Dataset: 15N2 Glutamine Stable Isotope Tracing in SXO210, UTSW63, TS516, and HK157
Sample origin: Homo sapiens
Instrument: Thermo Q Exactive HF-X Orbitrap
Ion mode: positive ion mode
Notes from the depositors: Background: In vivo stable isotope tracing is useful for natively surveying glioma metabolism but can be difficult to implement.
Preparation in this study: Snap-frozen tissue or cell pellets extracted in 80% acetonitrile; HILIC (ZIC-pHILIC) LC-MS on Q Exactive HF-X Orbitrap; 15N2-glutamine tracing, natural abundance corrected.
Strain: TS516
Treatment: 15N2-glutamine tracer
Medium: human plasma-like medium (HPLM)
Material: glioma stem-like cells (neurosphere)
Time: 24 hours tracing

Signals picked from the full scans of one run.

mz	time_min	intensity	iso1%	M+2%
218.198	4.96	3.3e4	-	-
252.049	4.96	3.0e4	-	-
335.028	4.96	2.8e4	-	-
85.028	4.98	1.1e5	-	-
115.094	4.98	3.4e4	-	-
72.044	4.98	3.0e4	-	-
157.169	5.00	2.0e5	-	-
130.131	5.00	7.8e4	-	-
143.081	5.00	3.3e4	-	-
190.107	5.00	3.0e4	-	-
253.043	5.02	4.4e5	-	-
78.955	5.02	3.7e5	-	-
130.162	5.02	1.1e5	-	-
124.039	5.02	5.9e4	-	-
130.164	5.02	5.7e4	-	-
246.242	5.02	3.6e4	-	-
241.154	5.04	3.5e5	13	-
130.162	5.04	1.1e5	-	-
338.883	5.04	4.7e4	-	-
126.970	5.04	3.2e4	-	-
130.163	5.06	3.3e4	-	-
244.932	5.06	3.0e4	-	-
209.101	5.06	2.9e4	-	-
231.083	5.08	9.6e4	-	-
86.060	5.12	4.5e5	-	-
229.154	5.12	1.6e5	-	-
80.948	5.12	1.1e5	-	-
241.127	5.12	9.3e4	-	-
279.083	5.12	9.1e4	-	-
139.122	5.12	8.1e4	-	-
114.892	5.12	3.9e4	-	-
198.159	5.14	5.1e5	-	-
265.138	5.14	1.5e5	-	-
115.086	5.14	1.3e5	-	-
148.096	5.16	9.6e4	-	-
250.179	5.18	7.7e4	-	-
155.154	5.18	4.6e4	-	-
211.136	5.18	3.5e4	-	-
260.906	5.18	3.2e4	-	-
82.945	5.20	3.9e4	-	-
